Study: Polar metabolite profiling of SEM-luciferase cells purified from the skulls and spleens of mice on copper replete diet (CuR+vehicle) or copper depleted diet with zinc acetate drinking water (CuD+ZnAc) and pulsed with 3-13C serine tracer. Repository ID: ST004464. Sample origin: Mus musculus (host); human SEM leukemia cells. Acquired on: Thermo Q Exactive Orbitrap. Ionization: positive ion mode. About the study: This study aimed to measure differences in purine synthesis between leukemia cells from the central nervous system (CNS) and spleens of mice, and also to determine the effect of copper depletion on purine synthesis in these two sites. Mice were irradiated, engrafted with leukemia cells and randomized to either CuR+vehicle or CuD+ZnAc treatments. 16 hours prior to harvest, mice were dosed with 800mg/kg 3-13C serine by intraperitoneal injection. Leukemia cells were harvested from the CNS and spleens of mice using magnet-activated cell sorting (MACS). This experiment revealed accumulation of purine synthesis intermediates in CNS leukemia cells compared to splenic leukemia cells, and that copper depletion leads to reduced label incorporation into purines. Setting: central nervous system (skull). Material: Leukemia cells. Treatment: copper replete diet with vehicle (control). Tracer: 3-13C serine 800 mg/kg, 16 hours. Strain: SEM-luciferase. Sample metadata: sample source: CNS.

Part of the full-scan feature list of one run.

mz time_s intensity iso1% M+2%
273.246 296 1.4e5 - -
166.097 296 1.3e5 - -
362.141 296 1.3e5 - -
228.119 296 1.2e5 - -
213.097 296 1.1e5 - -
396.373 296 1.1e5 - -
184.073 296 1.1e5 - -
191.142 296 1.0e5 - -
155.068 297 6.9e5 - -
158.067 297 6.1e5 - -
118.065 297 5.9e5 - -
170.059 297 2.2e5 - -
157.071 297 1.2e5 - -
210.110 297 1.0e5 - -
109.063 298 6.2e5 - -
143.072 298 1.3e5 - -
233.153 298 1.2e5 - -
244.148 298 1.1e5 - -
443.309 298 1.0e5 - -
104.052 299 7.8e5 - -
112.086 299 3.9e5 - -
140.081 299 2.9e5 - -
122.071 299 2.3e5 - -
86.060 299 1.6e5 - -
145.097 299 1.6e5 - -
154.097 299 1.5e5 - -
137.070 299 1.5e5 - -
166.053 299 1.2e5 - -
175.097 299 1.2e5 - -
152.081 299 1.1e5 - -
151.096 299 1.0e5 - -
135.027 300 2.4e5 - -
299.150 300 1.6e5 - -
180.086 300 1.3e5 - -
414.007 300 1.2e5 - -
158.082 300 9.2e4 - -
161.037 300 8.3e4 - -
204.104 301 1.4e5 - -
338.143 301 1.3e5 - -
151.057 301 1.1e5 - -
297.231 301 1.0e5 - -
149.070 301 1.0e5 - -
254.205 301 9.7e4 - -
386.143 301 9.6e4 - -
164.091 301 8.3e4 - -
751.378 303 1.2e5 - -
242.207 304 1.3e5 - -
333.286 304 1.2e5 - -
183.076 304 1.2e5 - -
188.127 304 9.1e4 - -
206.065 304 9.1e4 - -
160.060 304 9.0e4 - -
156.067 304 8.8e4 - -
224.125 304 7.7e4 - -
73.076 305 3.5e5 - -
97.076 305 3.3e5 - -
350.141 305 1.2e5 - -
149.059 305 1.1e5 - -
256.221 306 1.4e5 - -
370.313 306 1.3e5 - -
118.052 306 1.1e5 - -
152.047 306 1.1e5 - -
706.505 306 1.1e5 - -
227.099 306 9.3e4 - -
384.291 306 9.1e4 - -
516.004 307 8.3e5 - -
283.069 307 1.1e5 - -
302.232 307 8.9e4 - -
214.088 307 8.2e4 - -
120.069 308 1.3e5 - -
815.435 308 1.2e5 - -
213.158 308 1.2e5 - -
216.193 308 1.2e5 - -
145.985 308 1.1e5 - -
151.096 308 1.0e5 - -
210.111 308 9.9e4 - -
838.600 308 9.1e4 - -
204.132 310 4.5e5 - -
138.054 310 4.4e5 - -
260.178 310 9.4e4 - -
196.096 311 1.1e5 - -
911.982 311 1.1e5 - -
126.100 311 1.0e5 - -
411.355 311 8.0e4 - -
234.144 312 1.4e5 - -
419.091 312 1.2e5 - -
130.163 312 1.2e5 - -
126.066 312 9.0e4 - -
184.132 312 8.8e4 - -
173.132 313 9.6e4 - -
72.044 314 4.5e5 - -
244.087 314 1.4e5 - -
121.062 314 9.9e4 - -
172.096 314 9.9e4 - -
188.127 314 9.8e4 - -
135.080 314 9.0e4 - -
766.501 314 9.0e4 - -
214.142 314 8.3e4 - -
157.169 315 5.1e5 - -
138.076 315 4.1e5 - -
517.008 315 1.9e5 - -
190.107 315 1.1e5 - -
98.096 315 1.1e5 - -
142.049 315 1.0e5 - -
113.023 315 1.0e5 - -
193.001 315 9.7e4 - -
144.138 315 9.0e4 - -
136.112 315 8.8e4 - -
149.070 315 8.7e4 - -
84.044 316 6.4e5 - -
204.085 316 5.2e5 - -
119.081 316 4.4e5 - -
112.050 316 3.9e5 - -
306.087 316 2.2e5 - -
198.087 316 2.0e5 - -
262.084 316 1.3e5 - -
184.072 316 1.2e5 - -
142.086 316 1.2e5 - -
103.052 316 1.2e5 - -
227.100 316 1.0e5 - -
250.982 316 9.8e4 - -
186.112 316 7.5e4 - -
143.081 318 9.0e5 - -
90.055 318 4.2e5 - -
158.117 318 1.8e5 - -
147.076 318 1.3e5 - -
398.955 318 9.7e4 - -
445.152 318 7.2e4 - -
120.060 319 1.4e5 - -
184.096 319 7.3e4 - -
130.153 320 1.6e5 - -
203.137 320 1.3e5 - -
228.119 320 1.1e5 - -
199.143 320 1.0e5 - -
238.195 320 1.0e5 - -
408.091 321 1.2e5 - -
233.910 321 1.1e5 - -
445.310 321 1.0e5 - -
782.480 321 1.0e5 - -
163.132 321 9.8e4 - -
141.065 322 8.8e5 - -
294.072 322 7.7e5 - -
276.062 322 6.1e5 - -
410.051 322 4.6e5 - -
275.080 322 3.9e5 - -
240.046 322 2.6e5 - -
528.369 322 1.2e5 - -
134.081 322 1.1e5 - -
320.065 322 1.1e5 - -
299.150 322 9.6e4 - -
187.180 322 8.8e4 - -
235.908 322 8.3e4 - -
215.064 323 1.4e5 - -
305.145 323 1.1e5 - -
702.503 323 1.0e5 - -
131.156 323 9.4e4 - -
166.070 325 1.6e5 - -
218.136 325 1.1e5 - -
102.051 326 1.4e5 - -
792.573 326 1.4e5 - -
746.571 326 1.0e5 - -
537.158 326 7.6e4 - -
159.076 327 4.9e5 - -
547.976 327 3.5e5 25 -
102.058 327 1.6e5 - -
211.179 327 1.4e5 - -
155.106 327 1.3e5 - -
451.911 327 1.1e5 - -
196.060 327 8.7e4 - -
356.151 327 8.1e4 - -
74.023 328 1.1e5 - -
104.059 328 1.1e5 - -
158.081 328 8.6e4 - -
118.082 329 1.9e5 - -
332.317 329 9.3e4 - -
149.063 329 8.1e4 - -
128.143 330 1.1e5 - -
709.459 330 9.6e4 - -
240.191 330 9.0e4 - -
147.091 330 8.6e4 - -
131.085 330 7.8e4 - -
104.070 331 8.1e5 - -
388.029 331 3.9e5 - -
383.074 331 3.3e5 - -
210.059 331 2.5e5 - -
348.040 331 1.4e5 - -
366.048 331 1.3e5 - -
527.401 331 1.1e5 - -
260.178 331 9.2e4 - -
295.142 331 7.4e4 - -
333.286 333 8.0e4 - -
165.018 333 7.4e4 - -
152.056 334 1.9e5 - -
146.044 335 1.8e5 - -
115.050 335 1.3e5 - -
176.127 335 9.4e4 - -
172.169 335 8.2e4 - -
210.111 335 7.9e4 - -
84.080 336 1.7e5 - -
202.118 336 9.0e4 - -
846.412 336 8.2e4 - -
182.190 337 4.0e5 - -
174.127 337 1.5e5 - -
116.143 337 1.4e5 - -
299.150 337 1.0e5 - -
338.143 337 8.5e4 - -
421.312 337 8.4e4 - -
355.323 337 7.2e4 - -
137.070 337 7.2e4 - -
349.071 338 2.5e5 - -
217.101 338 9.4e4 - -
343.279 338 7.3e4 - -
324.276 338 7.2e4 - -
119.016 340 3.1e5 - -
185.164 340 2.4e5 - -
128.106 340 8.0e4 - -
393.271 340 7.8e4 - -
134.117 341 3.5e5 - -
124.039 341 1.1e5 - -
146.081 341 1.1e5 - -
398.955 341 1.1e5 - -
273.246 341 1.0e5 - -
118.051 341 8.7e4 - -
571.427 341 8.4e4 - -
84.063 341 7.9e4 - -
336.296 341 7.9e4 - -
240.191 341 7.2e4 - -
476.277 342 9.1e4 - -
356.263 342 8.9e4 - -
118.081 343 2.5e5 - -
171.089 343 8.1e4 - -
852.860 344 4.6e5 39 -
160.132 344 4.5e5 - -
234.072 344 1.2e5 - -
275.066 344 1.2e5 - -
142.086 344 1.1e5 - -
146.117 345 6.9e5 - -
282.110 345 2.5e5 - -
118.093 345 8.0e4 - -
347.042 345 7.2e4 - -
428.059 347 2.8e5 - -
288.218 347 8.7e4 - -
185.183 347 8.0e4 - -
244.148 347 8.0e4 - -
118.082 348 2.9e5 - -
165.113 348 7.3e4 - -
440.917 349 7.1e5 18 -
244.073 349 3.0e5 - -
854.859 349 1.7e5 - -
513.052 349 1.5e5 - -
123.096 349 1.4e5 - -
736.509 349 9.1e4 - -
874.842 349 8.5e4 - -
858.868 350 2.0e5 42 -
305.130 350 9.7e4 - -
439.199 350 8.8e4 - -
165.050 351 2.6e5 - -
118.082 351 2.5e5 - -
804.912 351 2.0e5 - -
408.949 351 1.7e5 - -
878.437 351 1.5e5 - -
286.023 351 1.4e5 - -
370.149 351 1.4e5 - -
382.323 351 1.3e5 - -
391.333 351 9.8e4 - -
122.071 351 9.5e4 - -
766.500 351 8.6e4 - -
173.164 351 8.2e4 - -
116.065 352 3.8e5 - -
443.279 352 3.5e5 - -
118.051 352 1.1e5 - -
120.092 352 8.4e4 - -
429.264 353 3.0e5 24 -
128.143 353 2.7e5 - -
753.486 353 8.3e4 - -
118.081 355 3.2e5 - -
242.218 355 1.5e5 - -
457.294 355 1.4e5 - -
256.169 355 1.3e5 - -
312.264 355 9.9e4 - -
153.065 355 9.6e4 - -
214.088 355 7.8e4 - -
77.091 356 7.3e5 - -
118.122 356 6.9e5 - -
228.083 356 3.8e5 - -
806.910 356 3.7e5 - -
325.050 356 1.6e5 - -
247.134 356 1.5e5 - -
243.106 356 1.5e5 - -
373.153 356 1.4e5 - -
133.079 356 1.2e5 - -
473.235 356 1.1e5 - -
316.209 356 1.1e5 - -
357.198 356 9.9e4 - -
780.447 356 9.3e4 - -
287.243 356 9.0e4 - -
136.042 356 8.6e4 - -
226.119 357 8.2e5 - -
172.152 357 2.6e5 - -
388.968 357 1.6e5 - -
128.034 357 1.3e5 - -
776.936 357 1.2e5 - -
142.122 357 1.1e5 - -
786.133 358 6.0e5 - -
116.078 358 2.3e5 - -
358.144 358 1.5e5 - -
439.357 358 1.3e5 - -
189.086 359 6.3e5 - -
273.064 359 4.3e5 - -
258.101 359 2.7e5 - -
280.081 359 1.4e5 - -
796.510 359 1.2e5 - -
305.086 359 1.2e5 - -
519.226 359 1.2e5 - -
118.122 360 8.7e5 - -
176.127 360 2.7e5 - -
116.106 360 2.1e5 - -
217.115 360 2.1e5 - -
290.231 360 1.4e5 - -
243.092 360 1.2e5 - -
556.408 360 1.2e5 - -
238.070 360 1.2e5 - -
366.281 360 9.1e4 - -
109.101 360 8.7e4 - -
304.139 362 4.4e5 - -
117.076 362 2.1e5 - -
261.137 362 1.7e5 - -
404.096 362 1.6e5 - -
203.137 362 1.5e5 - -
228.095 362 1.3e5 - -
116.036 363 3.0e5 - -
272.068 363 1.5e5 - -
95.060 363 1.4e5 - -
155.010 364 5.1e5 - -
201.086 364 1.6e5 - -
176.037 364 1.4e5 - -
432.255 364 1.4e5 - -
377.307 364 1.1e5 - -
194.047 365 7.9e5 - -
257.071 365 6.1e5 - -
206.100 365 5.9e5 - -
303.071 365 5.9e5 - -
501.360 365 4.8e5 35 -
814.431 365 3.5e5 - -
157.097 365 3.3e5 - -
283.123 365 3.2e5 - -
276.062 365 2.7e5 - -
159.076 365 2.4e5 - -
433.083 365 2.2e5 - -
787.136 365 2.2e5 - -
172.060 365 2.2e5 - -
126.054 365 2.1e5 - -
297.058 365 1.7e5 - -
233.061 365 1.7e5 - -
347.081 365 1.6e5 - -
559.965 365 1.5e5 - -
658.476 365 1.4e5 - -
500.341 365 1.3e5 - -
310.164 365 1.2e5 - -
117.067 366 7.4e5 - -
478.145 366 6.8e5 61 -
121.081 366 5.5e5 - -
75.075 366 5.2e5 - -
182.047 366 5.0e5 - -
202.070 366 4.5e5 - -
442.074 366 4.5e5 - -
343.243 366 3.4e5 - -
410.947 366 3.3e5 - -
244.088 366 2.9e5 - -
192.086 366 2.3e5 - -
169.169 366 2.3e5 - -
184.060 366 2.2e5 - -
363.075 366 2.1e5 - -
187.107 366 2.1e5 - -
168.076 366 1.9e5 - -
173.200 366 1.8e5 - -
127.050 366 1.6e5 - -
158.044 366 1.5e5 - -
380.136 366 1.5e5 - -
485.366 366 1.3e5 - -
96.080 366 1.2e5 - -
350.289 366 1.2e5 - -
779.489 367 3.4e5 - -
485.041 367 2.9e5 - -
955.318 367 2.4e5 - -
542.926 367 2.2e5 - -
314.111 367 1.8e5 - -
158.080 367 1.4e5 - -
384.134 368 8.7e5 - -
174.997 368 4.3e5 - -
219.016 368 2.6e5 - -
103.039 368 2.4e5 - -
187.071 368 2.1e5 - -
268.077 368 2.0e5 - -
156.101 368 1.8e5 - -
512.382 368 1.8e5 - -
119.085 368 1.7e5 - -
157.133 368 1.6e5 - -
213.085 368 1.5e5 - -
205.189 368 1.5e5 - -
